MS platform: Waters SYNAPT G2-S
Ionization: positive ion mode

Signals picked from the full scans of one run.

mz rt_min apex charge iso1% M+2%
413.263 3.85 7.4e1 - - -
175.919 3.85 1.5e2 - - -
201.864 3.85 1.3e2 - - -
96.937 3.85 1.0e2 - - -
98.985 3.85 8.5e1 - - -
116.974 3.86 2.8e2 - - -
149.022 3.86 1.8e2 - - -
176.985 3.86 1.8e2 - - -
141.934 3.86 1.3e2 - - -
178.908 3.86 1.1e2 - - -
131.949 3.86 9.9e1 - - -
230.887 3.87 3.7e2 - - -
98.971 3.87 2.0e2 - - -
246.865 3.87 1.9e2 - - -
101.965 3.87 1.3e2 - - -
137.963 3.88 3.0e2 - - -
143.958 3.88 2.0e2 - - -
219.897 3.88 1.4e2 - - -
90.975 3.88 1.0e2 - - -
111.968 3.89 3.5e2 - - -
134.942 3.89 1.9e2 - - -
218.929 3.89 9.5e1 - - -
187.125 3.89 9.2e1 - - -
155.974 3.89 8.6e1 - - -
142.963 3.90 3.8e2 - - -
217.859 3.90 2.2e2 - - -
154.984 3.90 1.6e2 - - -
141.002 3.90 1.6e2 - - -
131.952 3.90 1.3e2 - - -
275.888 3.91 1.6e2 - - -
200.143 3.91 8.9e1 - - -
156.041 3.93 3.6e2 - - -
127.957 3.93 1.4e2 - - -
102.013 3.94 2.7e2 - - -
136.923 3.94 1.6e2 - - -
112.967 3.94 1.3e2 - - -
167.917 3.94 1.1e2 - - -
191.916 3.94 9.5e1 - - -
93.974 3.94 9.2e1 - - -
392.812 3.94 8.3e1 - - -
194.117 3.95 4.6e2 1 18 -
114.965 3.95 2.7e2 - - -
189.937 3.95 1.5e2 - - -
135.044 3.95 1.3e2 - - -
209.935 3.95 1.1e2 - - -
239.885 3.95 9.3e1 - - -
131.081 3.95 1.4e2 - - -
319.953 3.95 1.2e2 - - -
209.980 3.95 1.2e2 - - -
199.179 3.95 1.0e2 - - -
178.121 3.95 8.7e1 - - -
118.920 3.95 7.9e1 - - -
281.097 3.96 1.3e2 - - -
250.954 3.96 1.2e2 - - -
125.083 3.96 1.1e2 - - -
139.963 3.97 3.1e2 - - -
104.008 3.97 2.8e2 - - -
214.915 3.97 2.7e2 - - -
192.940 3.97 2.4e2 - - -
184.885 3.97 2.1e2 - - -
94.966 3.97 2.1e2 - - -
246.862 4.00 3.6e2 - - -
223.905 4.00 2.4e2 - - -
154.988 4.00 1.1e2 - - -
179.915 4.00 1.1e2 - - -
101.949 4.00 6.1e1 - - -
214.918 4.01 3.2e2 - - -
92.966 4.01 1.5e2 - - -
101.964 4.01 1.3e2 - - -
130.008 4.01 8.6e1 - - -
170.095 4.02 1.4e2 - - -
280.869 4.02 1.0e2 - - -
219.936 4.02 1.0e2 - - -
201.865 4.03 1.2e2 - - -
222.957 4.03 6.9e1 - - -
182.961 4.04 3.0e2 - - -
347.815 4.04 1.6e2 - - -
156.889 4.04 8.8e1 - - -
101.940 4.04 8.5e1 - - -
141.002 4.05 2.2e2 - - -
213.888 4.05 2.0e2 - - -
197.129 4.05 1.8e2 - - -
236.936 4.05 1.4e2 - - -
208.943 4.05 8.8e1 - - -
138.972 4.05 2.0e2 - - -
217.859 4.05 1.6e2 - - -
109.969 4.06 1.6e2 - - -
429.235 4.06 1.4e2 - - -
189.943 4.06 9.4e1 - - -
177.958 4.06 8.5e1 - - -
282.903 4.06 9.3e1 - - -
154.982 4.06 8.5e1 - - -
127.978 4.07 3.5e2 - - -
258.885 4.07 2.4e2 - - -
161.095 4.07 1.8e2 - - -
86.953 4.07 1.5e2 - - -
296.903 4.07 9.0e1 - - -
175.917 4.07 7.9e1 - - -
111.968 4.08 2.9e2 - - -
243.882 4.08 1.4e2 - - -
176.983 4.08 1.3e2 - - -
194.952 4.08 7.8e1 - - -
278.903 4.08 7.7e1 - - -
110.009 4.09 1.2e2 - - -
140.960 4.09 1.1e2 - - -
127.956 4.09 9.3e1 - - -
152.055 4.10 1.6e2 - - -
229.141 4.10 1.6e2 - - -
281.098 4.10 1.4e2 - - -
101.964 4.10 1.1e2 - - -
192.942 4.11 2.2e2 - - -
158.962 4.11 1.3e2 - - -
98.984 4.11 1.2e2 - - -
158.973 4.11 1.2e2 - - -
189.936 4.11 1.0e2 - - -
319.953 4.11 7.1e1 - - -
246.860 4.12 3.4e2 - - -
258.882 4.12 1.9e2 - - -
166.960 4.12 1.4e2 - - -
392.815 4.12 1.3e2 - - -
112.969 4.12 8.8e1 - - -
172.977 4.13 2.1e2 - - -
194.935 4.13 1.6e2 - - -
155.973 4.13 1.4e2 - - -
183.921 4.13 1.2e2 - - -
160.963 4.13 7.3e1 - - -
258.887 4.14 2.5e2 - - -
301.072 4.14 2.2e2 - - -
218.866 4.14 2.1e2 - - -
131.950 4.14 1.5e2 - - -
89.940 4.14 1.4e2 - - -
219.052 4.14 1.3e2 - - -
145.035 4.14 1.0e2 - - -
163.038 4.14 9.0e1 - - -
190.932 4.14 3.6e2 - - -
218.926 4.14 1.5e2 - - -
136.921 4.14 1.3e2 - - -
309.936 4.14 1.1e2 - - -
331.842 4.14 8.8e1 - - -
140.067 4.15 9.3e1 - - -
156.889 4.16 1.5e2 - - -
183.961 4.16 1.0e2 - - -
111.968 4.17 3.0e2 - - -
268.910 4.17 2.8e2 - - -
223.905 4.17 1.3e2 - - -
86.952 4.17 1.1e2 - - -
179.917 4.17 1.0e2 - - -
130.066 4.18 1.1e2 - - -
181.107 4.18 7.2e1 - - -
260.935 4.21 1.1e2 - - -
178.907 4.21 8.2e1 - - -
168.953 4.21 7.6e1 - - -
183.112 4.22 1.8e2 - - -
177.959 4.22 1.2e2 - - -
307.860 4.22 1.0e2 - - -
131.929 4.22 2.5e2 - - -
279.863 4.22 2.0e2 - - -
130.007 4.22 1.4e2 - - -
154.989 4.22 1.1e2 - - -
212.982 4.22 1.0e2 - - -
296.903 4.22 9.8e1 - - -
192.948 4.23 4.2e2 - - -
166.958 4.23 1.7e2 - - -
307.853 4.23 8.5e1 - - -
214.916 4.24 2.8e2 - - -
156.041 4.24 2.5e2 - - -
247.891 4.24 2.1e2 - - -
173.930 4.24 1.7e2 - - -
151.922 4.24 4.4e2 - - -
209.926 4.24 3.6e2 - - -
114.969 4.24 2.7e2 - - -
222.959 4.24 1.8e2 - - -
143.958 4.24 1.7e2 - - -
141.935 4.24 1.4e2 - - -
213.885 4.24 1.3e2 - - -
245.890 4.24 9.2e1 - - -
186.939 4.24 7.8e1 - - -
137.964 4.25 2.8e2 - - -
236.937 4.25 1.3e2 - - -
95.973 4.26 3.7e2 - - -
124.956 4.26 1.7e2 - - -
98.985 4.26 1.2e2 - - -
115.963 4.26 9.6e1 - - -
109.970 4.27 1.2e2 - - -
309.933 4.27 1.1e2 - - -
193.916 4.27 7.4e1 - - -
104.008 4.27 2.9e2 - - -
209.981 4.27 1.5e2 - - -
186.939 4.27 7.8e1 - - -
142.962 4.28 2.8e2 - - -
192.939 4.28 2.0e2 - - -
134.943 4.28 1.5e2 - - -
295.834 4.28 1.4e2 - - -
105.033 4.28 1.4e2 - - -
280.872 4.28 1.4e2 - - -
135.992 4.28 1.2e2 - - -
260.935 4.28 1.1e2 - - -
181.932 4.28 3.1e2 - - -
130.965 4.28 1.9e2 - - -
220.933 4.28 6.7e1 - - -
